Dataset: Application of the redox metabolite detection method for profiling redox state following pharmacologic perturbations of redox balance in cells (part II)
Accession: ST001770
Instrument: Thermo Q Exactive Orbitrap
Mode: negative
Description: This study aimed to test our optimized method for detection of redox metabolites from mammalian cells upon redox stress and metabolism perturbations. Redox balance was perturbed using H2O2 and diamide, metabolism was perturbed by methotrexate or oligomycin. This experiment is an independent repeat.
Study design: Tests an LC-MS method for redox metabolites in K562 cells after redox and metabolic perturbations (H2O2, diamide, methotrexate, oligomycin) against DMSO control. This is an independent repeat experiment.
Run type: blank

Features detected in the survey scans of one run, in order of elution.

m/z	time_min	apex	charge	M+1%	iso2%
239.165	1.22	1.4e4	-	-	-
366.941	1.22	1.4e4	-	-	-
186.115	1.26	3.1e4	-	-	-
187.134	1.26	2.3e4	-	-	-
135.020	1.26	2.2e4	-	-	-
293.196	1.26	2.1e4	-	-	-
123.020	1.26	2.0e4	-	-	-
148.924	1.26	2.0e4	-	-	-
241.181	1.26	1.8e4	-	-	-
251.129	1.26	1.7e4	-	-	-
250.152	1.26	1.5e4	-	-	-
278.828	1.26	1.5e4	-	-	-
267.066	1.26	1.4e4	-	-	-
211.145	1.30	3.1e4	-	-	-
93.018	1.30	2.9e4	-	-	-
121.004	1.30	2.7e4	-	-	-
153.031	1.30	2.6e4	-	-	-
225.161	1.30	2.2e4	-	-	-
262.907	1.30	2.0e4	-	-	-
299.150	1.30	1.8e4	-	-	-
269.916	1.30	1.7e4	-	-	-
243.124	1.30	1.6e4	-	-	-
322.103	1.30	1.6e4	-	-	-
332.174	1.30	1.6e4	-	-	-
269.103	1.30	1.6e4	-	-	-
298.247	1.30	1.5e4	-	-	-
377.143	1.30	1.5e4	-	-	-
266.929	1.30	1.4e4	-	-	-
121.052	1.33	2.6e4	-	-	-
133.014	1.33	2.2e4	-	-	-
238.870	1.33	1.8e4	-	-	-
267.160	1.33	1.7e4	-	-	-
367.947	1.33	1.7e4	-	-	-
317.891	1.33	1.6e4	-	-	-
305.249	1.33	1.3e4	-	-	-
261.113	1.33	1.3e4	-	-	-
238.913	1.35	1.5e4	-	-	-
265.164	1.37	3.1e4	-	-	-
207.012	1.37	2.7e4	-	-	-
194.877	1.37	2.4e4	-	-	-
462.994	1.37	2.3e4	-	-	-
213.113	1.37	2.1e4	-	-	-
158.935	1.37	2.1e4	-	-	-
330.895	1.37	2.1e4	-	-	-
307.213	1.37	2.0e4	-	-	-
130.041	1.37	1.8e4	-	-	-
164.035	1.37	1.7e4	-	-	-
327.986	1.37	1.6e4	-	-	-
423.183	1.37	1.5e4	-	-	-
372.067	1.37	1.4e4	-	-	-
291.025	1.37	1.4e4	-	-	-
295.138	1.40	2.3e4	-	-	-
410.163	1.40	1.5e4	-	-	-
313.910	1.40	1.4e4	-	-	-
105.056	1.44	2.9e4	-	-	-
92.025	1.44	2.7e4	-	-	-
135.030	1.44	2.5e4	-	-	-
255.160	1.44	1.6e4	-	-	-
228.161	1.44	1.4e4	-	-	-
298.247	1.44	1.4e4	-	-	-
365.177	1.44	1.4e4	-	-	-
151.051	1.48	2.3e4	-	-	-
74.994	1.48	2.3e4	-	-	-
74.033	1.48	2.0e4	-	-	-
315.894	1.48	1.9e4	-	-	-
221.182	1.48	1.7e4	-	-	-
351.162	1.48	1.6e4	-	-	-
353.217	1.48	1.5e4	-	-	-
337.185	1.48	1.5e4	-	-	-
222.114	1.48	1.4e4	-	-	-
119.050	1.51	3.1e4	-	-	-
169.135	1.51	2.5e4	-	-	-
273.917	1.51	2.4e4	-	-	-
125.024	1.51	2.1e4	-	-	-
240.144	1.51	2.1e4	-	-	-
239.202	1.51	2.1e4	-	-	-
167.108	1.51	2.0e4	-	-	-
223.109	1.51	1.8e4	-	-	-
297.280	1.51	1.7e4	-	-	-
396.027	1.51	1.7e4	-	-	-
179.035	1.51	1.5e4	-	-	-
221.150	1.51	1.4e4	-	-	-
235.155	1.51	1.4e4	-	-	-
224.916	1.51	1.4e4	-	-	-
263.881	1.51	1.3e4	-	-	-
160.893	1.55	3.0e4	-	-	-
166.062	1.55	2.3e4	-	-	-
231.175	1.55	2.2e4	-	-	-
327.954	1.55	2.0e4	-	-	-
289.891	1.55	1.6e4	-	-	-
328.880	1.55	1.6e4	-	-	-
332.174	1.55	1.5e4	-	-	-
230.987	1.55	1.4e4	-	-	-
273.883	1.55	1.3e4	-	-	-
246.930	1.57	1.5e4	-	-	-
163.040	1.59	3.2e4	-	-	-
139.077	1.59	2.9e4	-	-	-
299.044	1.59	2.3e4	-	-	-
107.942	1.59	2.1e4	-	-	-
124.040	1.59	2.1e4	-	-	-
